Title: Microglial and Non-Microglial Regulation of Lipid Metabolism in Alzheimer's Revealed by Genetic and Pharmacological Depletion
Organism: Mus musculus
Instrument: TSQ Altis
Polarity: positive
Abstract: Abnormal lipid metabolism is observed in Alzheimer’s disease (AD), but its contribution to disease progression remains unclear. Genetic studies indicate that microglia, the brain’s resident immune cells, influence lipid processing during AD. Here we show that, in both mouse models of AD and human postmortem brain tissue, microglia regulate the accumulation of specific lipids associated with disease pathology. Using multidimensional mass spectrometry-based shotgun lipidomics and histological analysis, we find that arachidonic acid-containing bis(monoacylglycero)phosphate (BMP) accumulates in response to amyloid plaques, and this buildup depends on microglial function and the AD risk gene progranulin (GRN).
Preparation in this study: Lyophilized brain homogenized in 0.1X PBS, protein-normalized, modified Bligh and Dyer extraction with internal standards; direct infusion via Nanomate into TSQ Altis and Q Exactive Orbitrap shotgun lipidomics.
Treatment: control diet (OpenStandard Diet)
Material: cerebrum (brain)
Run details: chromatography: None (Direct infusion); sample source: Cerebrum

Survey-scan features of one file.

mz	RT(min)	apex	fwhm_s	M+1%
714.8	0.07	2.0e5	5	-
932.0	0.10	2.0e5	5	-
568.0	0.12	1.8e5	5	-
641.9	0.13	1.7e5	31	-
949.6	0.15	2.3e5	13	-
670.9	0.15	1.8e5	14	-
510.9	0.15	1.7e5	9	-
647.0	0.17	2.1e5	8	-
662.8	0.17	1.9e5	15	-
883.8	0.18	2.2e5	14	-
983.9	0.18	2.2e5	10	-
968.2	0.22	2.3e5	11	-
939.9	0.22	2.2e5	11	-
626.8	0.22	1.8e5	10	-
993.9	0.23	2.2e5	300	-
917.1	0.23	1.9e5	6	-
929.6	0.25	2.2e5	7	-
554.0	0.25	1.7e5	14	-
561.6	0.25	1.6e5	18	-
894.1	0.27	2.0e5	14	-
663.7	0.27	1.9e5	20	-
982.6	0.27	1.8e5	11	-
984.9	0.28	2.3e5	7	-
543.5	0.28	1.4e5	13	-
571.9	0.28	1.3e5	7	-
594.9	0.30	2.3e5	11	-
957.4	0.30	2.2e5	13	-
677.8	0.30	2.1e5	35	-
649.0	0.30	1.9e5	21	-
571.3	0.30	1.9e5	32	-
866.8	0.32	2.2e5	12	-
934.9	0.32	2.2e5	8	-
607.0	0.32	1.6e5	15	-
968.5	0.33	2.3e5	17	-
661.8	0.33	2.0e5	15	-
962.3	0.33	1.9e5	7	-
629.1	0.33	1.8e5	18	-
588.6	0.33	1.5e5	9	-
979.2	0.35	2.3e5	26	-
988.7	0.35	2.3e5	19	-
666.6	0.35	1.9e5	12	-
540.2	0.35	1.4e5	6	-
591.5	0.37	1.7e5	13	-
609.6	0.37	1.4e5	11	-
658.9	0.38	1.8e5	15	-
601.8	0.40	2.3e5	8	-
963.1	0.40	2.2e5	27	-
605.0	0.40	2.1e5	13	-
576.6	0.40	2.1e5	26	-
876.9	0.40	2.1e5	7	-
592.0	0.40	1.5e5	19	-
610.7	0.40	1.4e5	8	-
563.9	0.40	1.3e5	12	-
512.5	0.40	1.1e5	25	-
948.6	0.42	2.1e5	11	-
997.5	0.42	2.0e5	6	-
984.0	0.42	2.0e5	10	-
582.5	0.42	1.9e5	36	-
575.8	0.42	1.8e5	11	-
880.8	0.42	1.7e5	6	-
618.8	0.43	2.1e5	24	-
664.4	0.43	1.6e5	16	-
964.5	0.45	2.3e5	10	-
882.4	0.45	2.1e5	9	-
935.2	0.45	2.0e5	4	-
662.3	0.45	1.5e5	21	-
656.7	0.45	1.4e5	7	-
960.3	0.47	2.2e5	9	-
554.3	0.47	1.4e5	29	-
514.4	0.47	1.1e5	9	-
957.5	0.48	1.5e5	9	-
558.0	0.48	9.4e4	5	-
589.6	0.50	2.3e5	52	-
666.1	0.50	1.7e5	7	-
562.5	0.50	1.5e5	12	-
616.6	0.52	1.7e5	18	-
635.0	0.52	1.4e5	17	-
864.0	0.53	2.3e5	13	-
985.1	0.53	2.1e5	19	-
650.6	0.53	1.7e5	38	-
627.8	0.53	1.3e5	7	-
910.0	0.55	2.1e5	23	-
685.9	0.55	2.0e5	9	-
585.4	0.55	1.9e5	20	-
663.1	0.55	1.9e5	16	-
668.7	0.55	1.7e5	9	-
520.3	0.55	1.6e5	28	-
994.4	0.57	2.3e5	8	-
977.5	0.57	2.2e5	13	-
989.6	0.57	2.1e5	4	-
997.1	0.57	2.1e5	8	-
613.0	0.57	1.8e5	25	-
593.0	0.57	1.7e5	5	-
617.1	0.57	1.7e5	13	-
592.0	0.57	1.4e5	6	-
544.0	0.57	1.4e5	35	-
917.9	0.58	2.2e5	11	-
891.2	0.58	2.2e5	8	-
661.6	0.58	2.0e5	8	-
949.8	0.58	2.0e5	27	-
